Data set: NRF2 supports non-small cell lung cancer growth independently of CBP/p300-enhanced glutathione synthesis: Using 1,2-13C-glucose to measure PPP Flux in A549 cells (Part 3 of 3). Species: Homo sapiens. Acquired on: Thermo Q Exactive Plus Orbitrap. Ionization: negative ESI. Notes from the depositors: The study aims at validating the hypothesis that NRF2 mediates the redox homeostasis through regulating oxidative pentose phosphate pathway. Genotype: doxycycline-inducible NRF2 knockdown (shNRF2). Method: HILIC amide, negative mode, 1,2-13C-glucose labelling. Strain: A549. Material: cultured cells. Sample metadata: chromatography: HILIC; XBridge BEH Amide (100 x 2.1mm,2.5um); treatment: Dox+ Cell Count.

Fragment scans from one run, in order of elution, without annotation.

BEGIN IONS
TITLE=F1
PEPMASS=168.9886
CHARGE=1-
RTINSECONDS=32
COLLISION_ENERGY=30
87.008 1
125.096 1
127.050 1
150.988 1
168.989 100
END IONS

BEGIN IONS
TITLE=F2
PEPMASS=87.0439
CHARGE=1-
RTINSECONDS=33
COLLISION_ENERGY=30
59.013 100
64.769 87
65.784 87
70.174 75
79.592 85
END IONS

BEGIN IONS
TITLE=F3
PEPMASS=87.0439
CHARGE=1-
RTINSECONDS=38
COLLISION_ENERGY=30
59.012 100
83.618 54
END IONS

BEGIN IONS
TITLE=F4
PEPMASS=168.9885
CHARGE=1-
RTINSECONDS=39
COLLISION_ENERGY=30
87.044 1
125.096 1
168.989 100
END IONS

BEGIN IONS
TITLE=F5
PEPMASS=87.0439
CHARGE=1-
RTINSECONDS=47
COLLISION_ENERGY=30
62.713 100
81.286 83
84.179 82
END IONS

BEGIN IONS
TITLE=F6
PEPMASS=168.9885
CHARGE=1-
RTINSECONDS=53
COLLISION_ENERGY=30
97.065 1
120.989 1
125.096 1
128.995 2
168.989 100
END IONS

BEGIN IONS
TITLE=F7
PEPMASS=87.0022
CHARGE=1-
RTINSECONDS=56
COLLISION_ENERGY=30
50.417 84
54.581 84
55.956 76
57.096 73
59.013 100
61.248 68
63.691 81
84.866 81
END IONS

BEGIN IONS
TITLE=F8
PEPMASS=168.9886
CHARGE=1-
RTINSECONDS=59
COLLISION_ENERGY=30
57.033 1
81.033 2
92.994 2
97.065 2
120.990 1
123.081 1
125.023 1
125.060 1
125.096 3
127.050 1
129.014 1
134.865 1
140.996 1
149.002 1
168.989 100
END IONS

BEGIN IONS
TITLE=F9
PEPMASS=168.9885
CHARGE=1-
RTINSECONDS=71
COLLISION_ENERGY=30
57.033 1
71.049 1
85.039 1
96.959 1
97.064 1
120.026 1
125.060 2
125.070 1
125.096 4
126.055 1
142.060 1
150.988 1
168.989 100
END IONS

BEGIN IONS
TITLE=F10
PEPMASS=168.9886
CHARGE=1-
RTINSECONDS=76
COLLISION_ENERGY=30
81.034 1
85.039 1
97.065 2
123.080 1
125.034 1
125.060 1
125.096 3
127.050 1
150.988 1
168.989 100
END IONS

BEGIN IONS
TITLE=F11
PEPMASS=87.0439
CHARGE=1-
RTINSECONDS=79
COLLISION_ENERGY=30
50.785 68
59.430 87
63.273 76
78.416 81
81.184 73
85.363 100
END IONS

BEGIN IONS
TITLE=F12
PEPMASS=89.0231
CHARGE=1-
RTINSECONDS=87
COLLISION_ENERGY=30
53.220 9
59.013 11
72.586 9
76.155 9
89.023 100
END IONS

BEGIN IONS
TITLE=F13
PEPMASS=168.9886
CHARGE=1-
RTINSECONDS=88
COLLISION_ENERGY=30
76.970 2
78.918 3
80.916 5
125.060 1
125.096 2
150.988 54
152.967 6
168.988 100
END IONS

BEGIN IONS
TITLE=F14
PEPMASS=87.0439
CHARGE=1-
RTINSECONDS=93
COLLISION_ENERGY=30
59.013 100
66.038 54
84.199 64
END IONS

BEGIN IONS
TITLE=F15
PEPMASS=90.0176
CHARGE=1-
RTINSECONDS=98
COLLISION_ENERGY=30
60.987 1
61.019 5
90.018 100
END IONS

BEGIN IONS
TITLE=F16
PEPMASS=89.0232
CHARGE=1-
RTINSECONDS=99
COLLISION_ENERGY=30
59.012 10
61.019 18
63.078 8
89.023 100
END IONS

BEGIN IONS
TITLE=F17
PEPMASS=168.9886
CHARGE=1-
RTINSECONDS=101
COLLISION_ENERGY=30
59.013 1
87.008 4
97.065 1
125.060 1
125.096 1
150.988 4
151.058 1
168.989 100
END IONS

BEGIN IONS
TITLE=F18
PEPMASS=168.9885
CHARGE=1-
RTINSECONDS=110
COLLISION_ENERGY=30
87.008 5
94.980 1
98.035 1
123.063 1
125.060 1
125.096 1
126.030 2
132.867 1
134.864 1
150.988 3
151.059 2
168.989 100
END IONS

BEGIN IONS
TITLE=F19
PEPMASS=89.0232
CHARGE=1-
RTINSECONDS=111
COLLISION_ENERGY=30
59.013 13
60.016 10
60.987 16
61.019 40
89.023 100
END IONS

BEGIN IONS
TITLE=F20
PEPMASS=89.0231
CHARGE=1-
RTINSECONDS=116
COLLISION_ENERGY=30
60.987 8
61.019 27
89.023 100
END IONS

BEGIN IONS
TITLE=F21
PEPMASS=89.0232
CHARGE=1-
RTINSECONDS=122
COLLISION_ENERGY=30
59.013 7
60.011 8
61.019 33
87.008 9
89.023 100
END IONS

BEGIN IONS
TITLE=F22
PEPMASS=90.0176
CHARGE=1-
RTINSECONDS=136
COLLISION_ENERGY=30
57.601 2
61.019 3
70.664 2
78.372 2
86.804 2
90.018 100
END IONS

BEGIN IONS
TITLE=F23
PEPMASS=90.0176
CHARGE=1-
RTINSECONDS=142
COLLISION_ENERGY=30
54.134 3
55.538 3
59.214 3
61.019 7
62.860 3
78.659 3
90.018 100
END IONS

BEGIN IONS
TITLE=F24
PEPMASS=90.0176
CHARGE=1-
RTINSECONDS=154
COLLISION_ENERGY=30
56.025 5
61.019 9
90.018 100
END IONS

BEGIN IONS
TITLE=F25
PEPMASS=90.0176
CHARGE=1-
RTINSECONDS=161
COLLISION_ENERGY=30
60.250 11
90.018 100
END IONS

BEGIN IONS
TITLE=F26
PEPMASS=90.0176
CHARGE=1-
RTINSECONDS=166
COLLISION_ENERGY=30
61.019 12
61.945 10
90.018 100
END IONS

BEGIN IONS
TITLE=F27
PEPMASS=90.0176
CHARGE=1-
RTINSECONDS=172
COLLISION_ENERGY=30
90.009 31
90.018 100
90.027 16
90.033 17
END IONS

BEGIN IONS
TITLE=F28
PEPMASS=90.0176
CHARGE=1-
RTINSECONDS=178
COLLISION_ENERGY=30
64.955 15
90.018 100
END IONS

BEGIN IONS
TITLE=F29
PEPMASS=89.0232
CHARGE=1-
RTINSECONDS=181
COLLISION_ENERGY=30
79.345 3
82.589 3
83.939 3
84.000 3
89.023 100
END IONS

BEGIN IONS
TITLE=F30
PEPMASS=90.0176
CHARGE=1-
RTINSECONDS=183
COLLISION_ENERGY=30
90.009 19
90.018 100
90.027 19
90.046 17
END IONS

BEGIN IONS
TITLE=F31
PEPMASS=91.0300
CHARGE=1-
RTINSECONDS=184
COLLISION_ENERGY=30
50.002 11
57.368 4
63.251 4
64.926 3
91.030 100
END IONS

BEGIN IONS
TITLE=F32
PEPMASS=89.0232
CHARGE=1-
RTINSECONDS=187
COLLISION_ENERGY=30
53.004 3
89.023 100
END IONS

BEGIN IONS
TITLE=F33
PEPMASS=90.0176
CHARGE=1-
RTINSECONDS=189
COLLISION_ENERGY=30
55.897 18
90.018 100
END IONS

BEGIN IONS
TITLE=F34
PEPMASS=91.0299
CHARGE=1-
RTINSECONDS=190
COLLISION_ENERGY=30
50.002 8
91.030 100
END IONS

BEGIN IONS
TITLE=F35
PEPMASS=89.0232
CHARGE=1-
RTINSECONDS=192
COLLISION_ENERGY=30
55.244 2
71.013 3
89.023 100
END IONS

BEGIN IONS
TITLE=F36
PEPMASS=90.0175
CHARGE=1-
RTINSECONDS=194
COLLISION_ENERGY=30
74.985 22
90.018 100
END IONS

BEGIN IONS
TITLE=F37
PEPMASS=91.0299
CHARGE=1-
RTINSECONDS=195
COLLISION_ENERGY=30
50.002 8
59.985 2
75.978 3
75.989 9
83.969 2
91.030 100
END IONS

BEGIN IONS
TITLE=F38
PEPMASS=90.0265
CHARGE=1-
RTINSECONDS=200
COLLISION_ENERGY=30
72.016 4
87.920 2
88.011 2
90.027 100
END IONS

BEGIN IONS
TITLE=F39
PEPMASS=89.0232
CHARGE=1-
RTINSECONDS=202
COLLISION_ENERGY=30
71.013 4
87.008 2
89.023 100
END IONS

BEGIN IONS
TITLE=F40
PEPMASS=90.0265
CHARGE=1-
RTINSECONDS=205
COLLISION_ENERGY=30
72.016 4
73.019 1
88.011 3
90.027 100
END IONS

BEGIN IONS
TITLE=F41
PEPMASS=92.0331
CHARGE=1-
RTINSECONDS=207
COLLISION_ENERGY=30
60.086 1
61.030 1
65.013 2
74.023 4
75.903 1
90.018 3
92.033 100
END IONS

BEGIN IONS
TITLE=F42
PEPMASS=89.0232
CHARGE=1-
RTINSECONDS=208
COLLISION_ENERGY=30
71.013 3
87.008 3
89.023 100
END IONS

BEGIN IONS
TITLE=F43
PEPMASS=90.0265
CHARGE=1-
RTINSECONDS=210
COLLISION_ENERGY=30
72.016 3
73.019 1
88.011 3
90.027 100
END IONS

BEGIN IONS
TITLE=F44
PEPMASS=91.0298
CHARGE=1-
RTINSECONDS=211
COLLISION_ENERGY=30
73.019 3
89.014 2
91.030 100
END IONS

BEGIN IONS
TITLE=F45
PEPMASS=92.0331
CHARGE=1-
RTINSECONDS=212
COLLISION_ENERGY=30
65.013 2
74.023 4
90.018 2
92.033 100
END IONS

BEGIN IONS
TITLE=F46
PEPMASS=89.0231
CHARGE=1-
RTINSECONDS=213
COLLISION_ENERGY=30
71.013 3
87.007 3
89.023 100
END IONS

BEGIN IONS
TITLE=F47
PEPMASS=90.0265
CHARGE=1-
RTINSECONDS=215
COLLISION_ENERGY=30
60.016 1
72.016 4
73.020 1
88.011 2
90.027 100
END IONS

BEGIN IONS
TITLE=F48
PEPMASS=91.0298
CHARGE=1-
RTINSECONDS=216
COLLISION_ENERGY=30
60.016 1
61.019 1
73.019 3
73.995 1
89.014 3
91.030 100
END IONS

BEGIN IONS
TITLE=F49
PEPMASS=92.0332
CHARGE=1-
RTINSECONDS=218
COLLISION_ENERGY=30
65.013 7
92.033 100
END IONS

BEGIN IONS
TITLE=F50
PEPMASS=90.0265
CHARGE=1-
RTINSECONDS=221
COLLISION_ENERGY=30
60.016 3
72.016 2
88.011 3
90.027 100
END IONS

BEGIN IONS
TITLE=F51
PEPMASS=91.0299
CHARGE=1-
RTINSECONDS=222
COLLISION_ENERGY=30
60.016 3
61.019 3
73.019 5
89.014 3
91.030 100
END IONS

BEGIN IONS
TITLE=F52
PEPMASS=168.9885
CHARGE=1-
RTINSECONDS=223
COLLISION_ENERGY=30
59.013 1
85.040 1
95.056 1
95.978 1
97.065 1
110.024 1
125.071 3
125.096 4
151.191 1
168.989 100
END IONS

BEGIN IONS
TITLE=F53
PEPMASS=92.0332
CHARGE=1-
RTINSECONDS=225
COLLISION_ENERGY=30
65.013 28
92.033 100
END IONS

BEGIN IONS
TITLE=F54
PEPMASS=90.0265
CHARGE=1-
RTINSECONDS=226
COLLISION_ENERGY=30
58.966 4
60.016 7
72.016 5
90.027 100
END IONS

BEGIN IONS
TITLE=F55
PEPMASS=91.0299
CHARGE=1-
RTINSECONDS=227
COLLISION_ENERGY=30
50.002 1
60.016 4
61.019 4
64.018 1
73.019 5
89.014 2
91.030 100
END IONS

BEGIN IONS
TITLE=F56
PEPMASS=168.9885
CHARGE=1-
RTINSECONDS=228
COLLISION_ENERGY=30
59.012 1
84.044 1
85.039 1
95.979 1
97.064 1
98.024 1
108.044 1
125.060 1
125.096 2
127.050 2
151.050 1
168.989 100
END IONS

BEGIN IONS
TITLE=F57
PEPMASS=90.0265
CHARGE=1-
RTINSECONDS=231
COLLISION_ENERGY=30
56.913 4
72.016 8
90.027 100
END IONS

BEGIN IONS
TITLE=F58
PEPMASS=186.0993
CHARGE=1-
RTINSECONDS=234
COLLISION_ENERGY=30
59.013 7
60.019 52
61.025 100
71.013 3
72.019 22
73.025 32
74.031 10
89.053 5
90.030 3
91.036 14
92.042 14
93.048 10
98.032 2
104.042 5
105.048 8
117.048 9
124.065 15
125.096 14
END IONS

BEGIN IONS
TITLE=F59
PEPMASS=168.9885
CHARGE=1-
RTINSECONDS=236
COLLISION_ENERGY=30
71.013 12
85.968 2
123.081 3
125.096 10
168.989 100
END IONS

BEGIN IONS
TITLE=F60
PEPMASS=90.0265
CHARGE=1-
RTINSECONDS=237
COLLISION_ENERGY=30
59.013 21
60.016 27
72.016 19
76.061 11
84.950 11
90.027 100
END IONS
